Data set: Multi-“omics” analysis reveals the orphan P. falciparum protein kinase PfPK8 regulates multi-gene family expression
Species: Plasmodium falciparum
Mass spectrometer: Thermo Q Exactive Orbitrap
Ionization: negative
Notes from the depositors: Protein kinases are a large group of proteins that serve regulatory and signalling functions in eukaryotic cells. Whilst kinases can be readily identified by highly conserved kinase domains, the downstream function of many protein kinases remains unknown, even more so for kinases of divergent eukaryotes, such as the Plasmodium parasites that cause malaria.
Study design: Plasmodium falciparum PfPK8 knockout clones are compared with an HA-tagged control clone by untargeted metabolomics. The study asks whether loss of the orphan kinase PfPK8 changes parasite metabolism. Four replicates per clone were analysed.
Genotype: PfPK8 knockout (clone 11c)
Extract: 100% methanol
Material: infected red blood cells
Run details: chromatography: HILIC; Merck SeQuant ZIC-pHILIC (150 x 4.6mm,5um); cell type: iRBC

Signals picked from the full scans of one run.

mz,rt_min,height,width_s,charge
620.272,9.06,6.2e4,14,-
93.973,9.06,6.1e4,5,-
87.009,9.07,6.8e4,16,-
89.018,9.09,1.7e5,6,-
654.287,9.09,7.3e4,13,-
479.255,9.09,5.1e4,8,-
852.492,9.11,1.4e5,13,1
103.015,9.11,9.3e4,9,-
282.252,9.11,5.7e4,7,-
696.299,9.14,2.0e5,11,-
460.198,9.14,1.3e5,12,-
142.051,9.14,5.7e4,7,-
851.488,9.15,2.8e5,12,-
675.389,9.17,3.1e5,11,1
89.030,9.18,3.2e5,11,-
112.994,9.18,1.6e5,10,-
91.028,9.18,1.1e5,26,-
516.331,9.18,9.7e4,29,-
93.973,9.18,9.2e4,6,-
112.977,9.20,1.5e5,19,-
89.032,9.20,1.4e5,10,-
697.303,9.20,6.6e4,12,-
173.093,9.22,1.1e5,22,-
200.173,9.23,7.0e4,8,-
158.082,9.23,6.4e4,9,-
89.018,9.26,2.3e5,9,-
93.973,9.28,9.1e4,5,-
89.030,9.30,3.4e5,14,-
237.187,9.30,8.5e4,10,-
735.271,9.31,3.0e5,66,-
112.994,9.31,2.0e5,4,-
237.038,9.31,1.4e5,14,-
112.979,9.31,1.0e5,4,-
89.015,9.31,9.1e4,7,-
820.572,9.31,8.3e4,20,-
85.029,9.31,4.6e4,20,-
94.980,9.34,1.6e5,35,-
251.070,9.34,9.1e4,10,-
328.045,9.34,9.0e4,9,-
255.219,9.34,4.7e4,15,-
607.350,9.36,7.5e4,10,-
275.047,9.38,1.2e5,21,-
214.832,9.39,7.2e4,17,-
237.137,9.42,3.3e5,10,-
253.131,9.42,7.8e4,11,-
130.051,9.44,4.8e4,8,-
412.220,9.49,1.2e5,21,-
99.045,9.49,8.8e4,10,-
475.119,9.50,1.7e5,10,-
112.978,9.50,1.4e5,14,-
244.129,9.50,7.9e4,10,-
332.147,9.50,4.9e4,11,-
455.182,9.57,1.5e5,20,-
475.134,9.57,1.5e5,8,-
217.083,9.58,1.8e5,25,-
1192.490,9.58,9.7e4,21,-
237.045,9.60,4.4e5,15,-
237.144,9.60,2.1e5,18,-
237.031,9.60,1.1e5,10,-
134.047,9.60,9.8e4,7,-
93.973,9.63,1.6e5,16,-
341.182,9.64,3.1e5,21,-
185.106,9.66,1.4e5,16,-
244.129,9.66,5.3e4,11,-
112.979,9.68,1.3e5,10,-
1190.989,9.68,1.3e5,13,-
201.114,9.68,1.0e5,7,-
954.390,9.69,5.6e4,24,-
579.282,9.71,5.7e4,18,-
475.164,9.72,2.3e5,26,-
475.263,9.74,2.0e5,21,-
93.973,9.74,1.8e5,10,-
257.151,9.75,1.3e5,13,-
111.020,9.77,4.2e5,58,-
301.087,9.77,1.9e5,7,-
114.056,9.77,1.9e5,9,-
157.051,9.77,4.7e4,10,-
98.967,9.77,4.5e4,6,-
237.038,9.80,2.3e5,19,-
143.035,9.80,1.1e5,3,-
128.031,9.80,7.9e4,11,-
717.529,9.80,4.7e4,9,-
135.945,9.82,6.2e4,15,-
481.161,9.83,3.9e5,12,1
185.082,9.83,5.8e4,27,-
317.126,9.85,1.6e5,14,-
112.978,9.86,2.0e5,5,-
171.103,9.86,1.3e5,9,-
255.247,9.86,5.9e4,14,-
241.091,9.88,9.5e4,19,-
87.045,9.88,5.3e4,9,-
103.015,9.91,1.0e5,6,-
99.045,9.91,9.6e4,16,-
382.173,9.91,6.2e4,22,-
479.189,9.91,5.6e4,7,-
134.865,9.91,5.3e4,5,-
128.044,9.93,1.2e5,26,-
357.090,9.93,5.9e4,10,-
372.223,9.96,1.5e5,19,-
366.134,9.96,1.1e5,9,-
